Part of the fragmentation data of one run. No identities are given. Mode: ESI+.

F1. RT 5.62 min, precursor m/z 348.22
MAJOR (above 25% of base peak): 348.2235
MINOR (below 25%): 67.0548 / 81.0707 / 95.0860 / 99.1044 / 105.0703 / 107.0859 / 109.1013 / 119.0858 / 145.1009

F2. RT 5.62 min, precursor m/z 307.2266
MAJOR (above 25% of base peak): 57.0341 / 67.0548 / 79.0547 / 81.0703 / 91.0545 / 93.0701 / 95.0859 / 105.0700 / 107.0857 / 109.0648 / 109.1013 / 119.0856 / 121.1012 / 133.1011 / 145.1013 / 147.1167 / 219.1738 / 275.2006

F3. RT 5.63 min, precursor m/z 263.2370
MAJOR (above 25% of base peak): 67.0548 / 81.0704 / 95.0859 / 109.1014 / 123.1170
MINOR (below 25%): 57.0706 / 69.0705 / 83.0860 / 93.0703 / 107.0858 / 119.0857 / 121.1013 / 133.1012 / 135.1167 / 147.1169 / 161.1324 / 245.2264 / 263.2369

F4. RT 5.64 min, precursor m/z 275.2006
MAJOR (above 25% of base peak): 67.0549 / 69.0706 / 79.0549 / 81.0704 / 91.0546 / 93.0703 / 95.0859 / 105.0702 / 107.0858 / 119.0857 / 121.1013 / 131.0858 / 133.1012 / 145.1013 / 147.1168 / 149.0960 / 159.1167 / 275.2004

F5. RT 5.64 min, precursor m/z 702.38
MAJOR (above 25% of base peak): 539.3193 / 540.3230 / 702.3753
MINOR (below 25%): 347.0946 / 541.3247

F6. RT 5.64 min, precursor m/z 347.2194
MAJOR (above 25% of base peak): 63.9761 / 347.2192
MINOR (below 25%): 54.9362 / 63.9725 / 108.0437

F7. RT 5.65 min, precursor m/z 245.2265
MAJOR (above 25% of base peak): 67.0548 / 81.0704 / 91.0546 / 93.0703 / 95.0859 / 105.0702 / 107.0858 / 109.1015 / 119.0857 / 121.1013 / 133.1012 / 135.1169 / 147.1169 / 149.1325 / 161.1325 / 163.1482 / 175.1482 / 245.2262

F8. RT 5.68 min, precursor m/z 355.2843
MAJOR (above 25% of base peak): 67.0548 / 69.0705 / 81.0704 / 83.0860 / 93.0701 / 95.0859 / 107.0858 / 109.1015 / 121.1012 / 123.1167 / 135.1167 / 296.2944 / 308.9001
MINOR (below 25%): 57.0704 / 79.0547 / 97.0652 / 97.1014 / 137.1321

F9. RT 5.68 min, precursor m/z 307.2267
MAJOR (above 25% of base peak): 67.0548 / 69.0705 / 79.0546 / 81.0703 / 91.0547 / 93.0703 / 95.0495 / 95.0860 / 105.0700 / 107.0858 / 109.0651 / 109.1015 / 119.0855 / 121.1016 / 133.1015 / 147.1168 / 149.0960 / 275.2004

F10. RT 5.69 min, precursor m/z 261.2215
MAJOR (above 25% of base peak): 67.0548 / 79.0547 / 81.0704 / 93.0702 / 95.0858 / 107.0858 / 109.1014 / 121.1014 / 131.0857 / 135.1168 / 145.1010 / 147.1167 / 149.1323 / 161.1326 / 163.1479 / 173.1323 / 243.2106 / 261.2211

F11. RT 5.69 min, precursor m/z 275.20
MAJOR (above 25% of base peak): 67.0549 / 69.0705 / 79.0548 / 81.0705 / 91.0547 / 93.0703 / 95.0860 / 105.0703 / 107.0860 / 119.0857 / 121.1012 / 131.0856 / 133.1013 / 145.1013 / 147.1168 / 275.2008
MINOR (below 25%): 159.1168 / 161.1326

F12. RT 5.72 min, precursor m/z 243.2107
MAJOR (above 25% of base peak): 145.1012 / 147.1168 / 161.1325 / 173.1325 / 243.2107
MINOR (below 25%): 67.0548 / 81.0704 / 95.0859 / 105.0702 / 107.0858 / 109.1014 / 119.0857 / 121.1014 / 131.0855 / 133.1012 / 135.1169 / 159.1168 / 187.1481

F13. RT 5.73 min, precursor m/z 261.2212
MAJOR (above 25% of base peak): 67.0549 / 79.0548 / 81.0704 / 93.0703 / 95.0860 / 107.0859 / 109.1015 / 121.1014 / 133.1014 / 135.1169 / 145.1012 / 147.1169 / 149.1325 / 163.1481 / 243.2109 / 261.2214
MINOR (below 25%): 131.0856 / 161.1325

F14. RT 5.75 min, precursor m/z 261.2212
MAJOR (above 25% of base peak): 67.0549 / 79.0548 / 81.0704 / 93.0703 / 95.0859 / 107.0859 / 109.1014 / 121.1013 / 133.1013 / 135.1169 / 145.1012 / 147.1170 / 149.1325 / 159.1170 / 161.1326 / 163.1482 / 243.2108 / 261.2213

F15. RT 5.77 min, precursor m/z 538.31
MAJOR (above 25% of base peak): 538.3070
MINOR (below 25%): 55.9045 / 81.0703 / 122.8893 / 123.1166 / 135.1171 / 185.0427 / 301.1997

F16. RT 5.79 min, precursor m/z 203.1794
MAJOR (above 25% of base peak): 81.0703 / 95.0858 / 105.0701 / 107.0858 / 109.1014 / 119.0856 / 133.1011 / 147.1167 / 161.1323 / 203.1793
MINOR (below 25%): 67.0548 / 69.0705 / 84.9600 / 91.0545 / 93.0701 / 121.1013 / 123.1171 / 175.1479

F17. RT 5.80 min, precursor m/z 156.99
MAJOR (above 25% of base peak): 74.9381 / 115.9642
MINOR (below 25%): 92.9484 / 106.9922 / 125.0026 / 133.9746

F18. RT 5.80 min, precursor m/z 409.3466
MAJOR (above 25% of base peak): 81.0704 / 95.0859 / 107.0858 / 109.1014 / 121.1013 / 133.1012 / 135.1169 / 147.1167 / 149.1324 / 163.1479 / 175.1481 / 177.1637 / 187.1478 / 189.1636 / 203.1793 / 205.1587
MINOR (below 25%): 93.0703 / 119.0857

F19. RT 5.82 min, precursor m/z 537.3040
MAJOR (above 25% of base peak): 537.3024
MINOR (below 25%): 60.0466 / 60.9867 / 162.1463 / 197.8014 / 525.5345

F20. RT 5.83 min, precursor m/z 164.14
MAJOR (above 25% of base peak): 113.9639 / 164.1432
MINOR (below 25%): 72.9377 / 90.9481 / 131.9743

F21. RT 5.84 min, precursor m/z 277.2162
MAJOR (above 25% of base peak): 67.0548 / 71.0861 / 79.0547 / 81.0703 / 93.0702 / 95.0858 / 107.0858 / 121.1013 / 135.1168 / 149.1324 / 277.2158
MINOR (below 25%): 55.0549 / 69.0705 / 91.0545 / 105.0701 / 109.1014 / 119.0856 / 133.1012

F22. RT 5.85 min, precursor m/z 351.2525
MAJOR (above 25% of base peak): 67.0546 / 79.0547 / 81.0704 / 91.0544 / 93.0703 / 95.0860 / 105.0702 / 107.0858 / 119.0854 / 121.1012 / 133.1013 / 135.1168 / 145.1010 / 147.1169 / 149.1321 / 159.1172 / 161.1324 / 259.2057

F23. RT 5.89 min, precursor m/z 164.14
MAJOR (above 25% of base peak): 113.9638 / 164.1432
MINOR (below 25%): 72.9376 / 90.9481 / 131.9742

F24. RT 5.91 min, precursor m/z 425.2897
MAJOR (above 25% of base peak): 67.0548 / 69.0704 / 81.0703 / 93.0702 / 95.0858 / 97.0286 / 107.0857 / 109.1013 / 121.1012 / 123.1168
MINOR (below 25%): 79.0546 / 83.0860 / 99.0442 / 119.0855 / 127.0387 / 133.1012 / 135.1165 / 163.1475

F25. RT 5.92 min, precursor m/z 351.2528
MAJOR (above 25% of base peak): 67.0548 / 79.0547 / 81.0702 / 91.0546 / 93.0702 / 95.0859 / 105.0701 / 107.0857 / 119.0856 / 121.1013 / 133.1011 / 135.1166 / 145.1010 / 147.1167 / 149.1324 / 159.1167 / 161.1323 / 259.2053

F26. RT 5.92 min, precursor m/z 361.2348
MAJOR (above 25% of base peak): 361.2355
MINOR (below 25%): 68.0298 / 69.0703 / 79.0546 / 93.0708 / 95.0860 / 107.0866 / 109.1017

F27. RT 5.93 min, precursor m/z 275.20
MAJOR (above 25% of base peak): 191.1427
MINOR (below 25%): 69.0704 / 91.0547 / 93.0702 / 95.0856 / 105.0701 / 107.0857 / 109.1014 / 111.0805 / 119.0855 / 123.0805 / 131.0856 / 133.1011 / 135.0802 / 147.1166 / 171.1171 / 181.1221 / 275.2008

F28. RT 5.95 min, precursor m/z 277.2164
MAJOR (above 25% of base peak): 55.0550 / 67.0549 / 69.0705 / 79.0548 / 81.0341 / 81.0705 / 93.0704 / 95.0496 / 95.0859 / 105.0703 / 107.0859 / 109.1015 / 121.1015 / 133.1012 / 135.1169 / 151.1119 / 165.1276 / 277.2163

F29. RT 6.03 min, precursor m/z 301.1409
MAJOR (above 25% of base peak): 57.0706 / 301.1401
MINOR (below 25%): 159.1164 / 160.1162 / 165.9771 / 181.1536

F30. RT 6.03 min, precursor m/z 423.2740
MAJOR (above 25% of base peak): 67.0548 / 69.0341 / 69.0704 / 79.0548 / 81.0340 / 81.0704 / 93.0704 / 95.0860 / 97.0287 / 99.0442 / 107.0859 / 109.0286 / 109.1015 / 119.0857 / 121.1012 / 127.0393 / 133.1010 / 135.1167

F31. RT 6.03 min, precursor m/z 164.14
MAJOR (above 25% of base peak): 113.9639 / 164.1433
MINOR (below 25%): 72.9377 / 90.9481 / 131.9742

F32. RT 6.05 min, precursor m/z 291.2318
MAJOR (above 25% of base peak): 67.0548 / 79.0547 / 81.0703 / 93.0702 / 95.0859 / 107.0858 / 121.1012 / 135.1168 / 149.1324
MINOR (below 25%): 55.0550 / 69.0704 / 83.0860 / 105.0700 / 109.1014 / 119.0857 / 133.1011 / 147.1169 / 163.1481

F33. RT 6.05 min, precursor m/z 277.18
MAJOR (above 25% of base peak): 67.0548 / 79.0547 / 81.0703 / 93.0702 / 107.0857 / 121.1013 / 135.1169 / 137.0596
MINOR (below 25%): 55.0549 / 69.0704 / 83.0859 / 91.0545 / 95.0859 / 105.0701 / 109.1013 / 133.1011 / 147.1167 / 149.1321

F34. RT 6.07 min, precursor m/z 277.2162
MAJOR (above 25% of base peak): 67.0548 / 79.0547 / 81.0703 / 93.0703 / 95.0858 / 107.0857 / 121.1013 / 135.1168 / 137.0596
MINOR (below 25%): 55.0549 / 69.0705 / 105.0701 / 109.1015 / 119.0855 / 133.1012 / 147.1168 / 149.1322 / 277.2169

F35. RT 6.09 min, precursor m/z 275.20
MAJOR (above 25% of base peak): 55.0549 / 81.0703 / 91.0547 / 93.0700 / 95.0858 / 105.0701 / 119.0858 / 131.0853 / 133.1012 / 145.1010 / 147.1167 / 196.9743 / 275.2000
MINOR (below 25%): 67.0547 / 69.0704 / 107.0856 / 109.1016 / 161.1322

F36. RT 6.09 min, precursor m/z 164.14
MAJOR (above 25% of base peak): 113.9639 / 164.1432
MINOR (below 25%): 72.9377 / 90.9480 / 131.9742

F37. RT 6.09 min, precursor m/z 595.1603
MAJOR (above 25% of base peak): 595.1599
MINOR (below 25%): 133.0650 / 135.0440 / 297.0763 / 403.0808 / 404.0898 / 430.0692 / 445.0927 / 448.0789 / 463.1021 / 464.1036 / 549.1190 / 551.1315 / 579.1288 / 580.1351 / 581.1410

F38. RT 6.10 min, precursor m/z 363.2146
MAJOR (above 25% of base peak): 363.2139
MINOR (below 25%): 69.0704 / 81.0704 / 105.0699 / 119.0848 / 147.1169 / 177.1636 / 253.0752 / 297.0621

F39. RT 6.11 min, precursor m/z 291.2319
MAJOR (above 25% of base peak): 67.0548 / 79.0547 / 81.0704 / 93.0703 / 95.0859 / 107.0858 / 121.1014 / 135.1169 / 149.1324
MINOR (below 25%): 55.0549 / 69.0704 / 91.0545 / 105.0705 / 109.1016 / 119.0859 / 133.1012 / 147.1170 / 161.1322

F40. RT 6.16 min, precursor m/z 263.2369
MAJOR (above 25% of base peak): 67.0548 / 81.0703 / 95.0858 / 109.1013 / 121.1011 / 123.1169 / 245.2261 / 263.2362
MINOR (below 25%): 57.0705 / 69.0704 / 79.0547 / 83.0858 / 93.0701 / 107.0857 / 133.1010 / 135.1169 / 147.1168 / 161.1320

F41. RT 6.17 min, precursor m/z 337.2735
MAJOR (above 25% of base peak): 55.0549 / 67.0548 / 69.0705 / 81.0703 / 83.0860 / 95.0859 / 109.1013
MINOR (below 25%): 57.0343 / 57.0705 / 79.0546 / 93.0701 / 97.1014 / 107.0856 / 119.0857 / 121.1012 / 123.1166 / 133.1011 / 147.1172

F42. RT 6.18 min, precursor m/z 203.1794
MAJOR (above 25% of base peak): 95.0859 / 107.0857 / 109.1013 / 147.1167 / 203.1793
MINOR (below 25%): 67.0546 / 69.0704 / 81.0703 / 84.9600 / 91.0546 / 93.0703 / 105.0701 / 119.0855 / 121.1012 / 123.1170 / 133.1011 / 161.1322 / 175.1483

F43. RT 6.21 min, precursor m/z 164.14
MAJOR (above 25% of base peak): 113.9638 / 164.1432
MINOR (below 25%): 72.9377 / 90.9481 / 131.9742

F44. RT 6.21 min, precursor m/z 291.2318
MAJOR (above 25% of base peak): 67.0548 / 79.0547 / 81.0703 / 93.0702 / 95.0858 / 107.0857 / 121.1012 / 135.1168 / 149.1322
MINOR (below 25%): 69.0703 / 83.0858 / 91.0544 / 105.0702 / 109.1015 / 119.0854 / 131.0855 / 133.1009 / 147.1169

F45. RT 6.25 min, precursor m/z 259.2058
MAJOR (above 25% of base peak): 105.0703 / 117.0701 / 119.0857 / 131.0857 / 133.1012 / 143.0856 / 145.1012 / 147.1168 / 157.1011 / 159.1169 / 161.1325 / 171.1169 / 173.1326 / 185.1328 / 199.1482 / 241.1949 / 259.2059
MINOR (below 25%): 91.0547

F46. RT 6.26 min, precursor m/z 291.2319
MAJOR (above 25% of base peak): 67.0548 / 79.0547 / 81.0704 / 93.0703 / 95.0859 / 107.0858 / 121.1013 / 135.1168 / 149.1324
MINOR (below 25%): 55.0549 / 69.0705 / 83.0862 / 105.0703 / 109.1014 / 119.0857 / 133.1013 / 147.1167 / 163.1481

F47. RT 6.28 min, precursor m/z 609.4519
MAJOR (above 25% of base peak): 67.0548 / 79.0546 / 81.0704 / 93.0702 / 95.0859 / 107.0857 / 109.1013 / 119.0856 / 121.1012 / 133.1010 / 145.1010 / 147.1169 / 157.1006 / 169.1014 / 171.1166 / 183.1168 / 197.1321 / 199.1485

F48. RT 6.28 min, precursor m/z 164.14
MAJOR (above 25% of base peak): 113.9640 / 164.1435
MINOR (below 25%): 72.9378 / 81.0706 / 90.9482 / 93.0703 / 107.0859 / 121.1013 / 131.9744

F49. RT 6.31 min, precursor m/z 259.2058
MAJOR (above 25% of base peak): 91.0546 / 105.0701 / 117.0700 / 119.0856 / 131.0855 / 133.1012 / 143.0855 / 145.1011 / 147.1167 / 159.1167 / 161.1324 / 171.1167 / 173.1323 / 185.1323 / 241.1948 / 259.2054
MINOR (below 25%): 81.0704 / 95.0857

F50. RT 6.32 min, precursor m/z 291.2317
MAJOR (above 25% of base peak): 67.0548 / 79.0547 / 81.0704 / 93.0703 / 95.0859 / 107.0858 / 121.1013 / 135.1169 / 149.1325
MINOR (below 25%): 69.0704 / 83.0860 / 105.0702 / 109.1013 / 119.0858 / 133.1013 / 147.1166 / 161.1324 / 163.1477

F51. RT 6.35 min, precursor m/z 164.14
MAJOR (above 25% of base peak): 113.9639 / 164.1433
MINOR (below 25%): 72.9377 / 90.9482 / 131.9743

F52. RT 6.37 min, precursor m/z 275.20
MAJOR (above 25% of base peak): 67.0549 / 81.0703 / 91.0546 / 93.0702 / 95.0859 / 105.0701 / 107.0857 / 119.0857 / 133.1011 / 145.1011 / 147.1167 / 159.1168 / 275.2006
MINOR (below 25%): 79.0548 / 107.0494 / 121.1013 / 131.0855 / 149.0958

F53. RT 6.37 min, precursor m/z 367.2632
MAJOR (above 25% of base peak): 81.0703 / 93.0703 / 95.0859 / 105.0702 / 107.0856 / 109.1013 / 119.0856 / 121.1011 / 131.0856 / 133.1012 / 143.0854 / 145.1010 / 147.1170 / 157.1009 / 159.1166 / 161.0959 / 171.1165 / 173.1322

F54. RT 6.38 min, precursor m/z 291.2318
MAJOR (above 25% of base peak): 67.0548 / 79.0547 / 81.0704 / 93.0703 / 95.0859 / 107.0858 / 121.1013 / 135.1169 / 149.1325
MINOR (below 25%): 55.0550 / 69.0705 / 83.0860 / 91.0548 / 105.0702 / 109.1014 / 119.0855 / 133.1013 / 147.1170

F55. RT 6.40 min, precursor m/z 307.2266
MAJOR (above 25% of base peak): 67.0548 / 69.0705 / 81.0703 / 91.0545 / 93.0702 / 95.0497 / 95.0860 / 105.0701 / 107.0857 / 109.1013 / 119.0858 / 121.1013 / 133.1010 / 147.1166 / 149.0957 / 159.1170 / 219.1744 / 275.2005

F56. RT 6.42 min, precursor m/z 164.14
MAJOR (above 25% of base peak): 113.9638 / 164.1432
MINOR (below 25%): 72.9376 / 90.9480 / 131.9741 / 140.9842

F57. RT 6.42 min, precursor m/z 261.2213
MAJOR (above 25% of base peak): 67.0548 / 79.0547 / 81.0703 / 93.0702 / 95.0858 / 107.0857 / 109.1014 / 121.1012 / 133.1012 / 135.1167 / 145.1010 / 147.1168 / 149.1323 / 159.1167 / 161.1323 / 163.1479 / 243.2105 / 261.2210

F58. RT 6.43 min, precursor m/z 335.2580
MAJOR (above 25% of base peak): 57.0342 / 67.0548 / 79.0548 / 81.0703 / 93.0702 / 95.0858 / 107.0858 / 109.1014 / 121.1012 / 135.1168 / 149.1323
MINOR (below 25%): 55.0549 / 69.0704 / 105.0701 / 119.0857 / 133.1011 / 147.1168 / 261.2211

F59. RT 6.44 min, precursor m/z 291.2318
MAJOR (above 25% of base peak): 67.0548 / 79.0547 / 81.0703 / 93.0703 / 95.0858 / 107.0858 / 121.1012 / 135.1167 / 149.1322
MINOR (below 25%): 69.0704 / 83.0857 / 91.0544 / 105.0701 / 109.1015 / 119.0857 / 133.1009 / 147.1169 / 163.1481

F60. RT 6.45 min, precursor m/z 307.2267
MAJOR (above 25% of base peak): 57.0342 / 219.1742
MINOR (below 25%): 67.0548 / 79.0547 / 81.0703 / 83.0859 / 91.0546 / 93.0702 / 95.0858 / 105.0700 / 107.0858 / 117.0699 / 119.0856 / 121.1012 / 131.0855 / 133.1009 / 147.1166 / 149.0961

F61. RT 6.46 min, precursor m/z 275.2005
MAJOR (above 25% of base peak): 57.0341 / 67.0548 / 81.0704 / 91.0546 / 93.0704 / 95.0860 / 105.0702 / 107.0859 / 119.0857 / 121.1012 / 131.0856 / 133.1011 / 145.1011 / 147.1168 / 149.0956 / 159.1166 / 219.1741 / 275.2004

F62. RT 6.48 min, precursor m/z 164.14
MAJOR (above 25% of base peak): 113.9638 / 164.1433
MINOR (below 25%): 72.9377 / 90.9481 / 131.9742

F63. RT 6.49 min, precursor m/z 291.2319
MAJOR (above 25% of base peak): 67.0548 / 69.0704 / 79.0546 / 81.0703 / 93.0703 / 95.0858 / 107.0858 / 121.1013 / 133.1011 / 135.1167 / 149.1322
MINOR (below 25%): 83.0858 / 91.0546 / 97.1013 / 109.1012 / 119.0853 / 135.0803 / 147.1165

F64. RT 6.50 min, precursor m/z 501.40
MAJOR (above 25% of base peak): 236.1490
MINOR (below 25%): 58.0658 / 60.0814 / 144.1018 / 237.1525 / 482.3839 / 501.4008

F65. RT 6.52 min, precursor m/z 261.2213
MAJOR (above 25% of base peak): 67.0548 / 79.0547 / 81.0703 / 93.0702 / 95.0858 / 107.0858 / 109.1014 / 121.1013 / 133.1012 / 135.1168 / 145.1010 / 147.1167 / 149.1324 / 161.1322 / 163.1480 / 243.2106 / 261.2210
MINOR (below 25%): 119.0856

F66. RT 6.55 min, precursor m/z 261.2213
MAJOR (above 25% of base peak): 67.0549 / 79.0548 / 81.0704 / 93.0703 / 95.0859 / 105.0702 / 107.0859 / 109.1015 / 119.0858 / 121.1014 / 135.1169 / 149.1325 / 161.1326 / 163.1481 / 243.2107 / 261.2213
MINOR (below 25%): 145.1011 / 147.1169

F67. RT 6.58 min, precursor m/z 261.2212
MAJOR (above 25% of base peak): 67.0548 / 79.0547 / 81.0704 / 93.0702 / 95.0859 / 105.0701 / 107.0858 / 109.1014 / 119.0858 / 121.1013 / 133.1011 / 135.1169 / 145.1011 / 147.1167 / 149.1323 / 163.1480 / 243.2104 / 261.2210

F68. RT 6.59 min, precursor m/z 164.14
MAJOR (above 25% of base peak): 113.9638 / 164.1433
MINOR (below 25%): 72.9377 / 90.9481 / 131.9742 / 140.9845

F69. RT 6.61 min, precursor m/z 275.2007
MAJOR (above 25% of base peak): 67.0549 / 81.0704 / 91.0545 / 93.0702 / 95.0859 / 105.0702 / 107.0859 / 119.0857 / 121.1012 / 131.0856 / 133.1013 / 145.1012 / 147.1167 / 149.0960 / 159.1168 / 275.2007
MINOR (below 25%): 69.0706 / 79.0548

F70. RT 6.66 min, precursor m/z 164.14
MAJOR (above 25% of base peak): 113.9639 / 164.1433
MINOR (below 25%): 72.9377 / 90.9481 / 131.9743

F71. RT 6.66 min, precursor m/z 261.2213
MAJOR (above 25% of base peak): 67.0549 / 79.0548 / 81.0704 / 93.0703 / 95.0859 / 105.0701 / 107.0858 / 119.0857 / 121.1013 / 131.0855 / 133.1010 / 135.1168 / 145.1011 / 149.1324 / 159.1168 / 163.1481 / 243.2105 / 261.2214

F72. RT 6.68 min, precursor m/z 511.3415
MAJOR (above 25% of base peak): 139.0751 / 149.1322 / 175.1114 / 215.1428 / 233.1534
MINOR (below 25%): 81.0703 / 89.0601 / 95.0858 / 99.0808 / 107.0858 / 109.1015 / 121.1010 / 123.1167 / 125.0596 / 133.0860 / 133.1008 / 205.1588 / 287.2001

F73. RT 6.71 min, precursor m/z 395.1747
MAJOR (above 25% of base peak): 98.0966 / 311.1165
MINOR (below 25%): 182.1537 / 312.1199

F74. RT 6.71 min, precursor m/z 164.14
MAJOR (above 25% of base peak): 113.9638 / 164.1432
MINOR (below 25%): 72.9377 / 90.9481 / 131.9742

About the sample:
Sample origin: Euphorbiaceae
MS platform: Q-Exactive Plus
Preparation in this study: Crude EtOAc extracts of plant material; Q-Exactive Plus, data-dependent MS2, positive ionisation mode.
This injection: method: Q-Exactive Plus, ddMS2, positive mode; setting: New Caledonia; material: plant crude extract; extract: ethyl acetate
Data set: New Caledonian Euphorbiaceae part1
Repository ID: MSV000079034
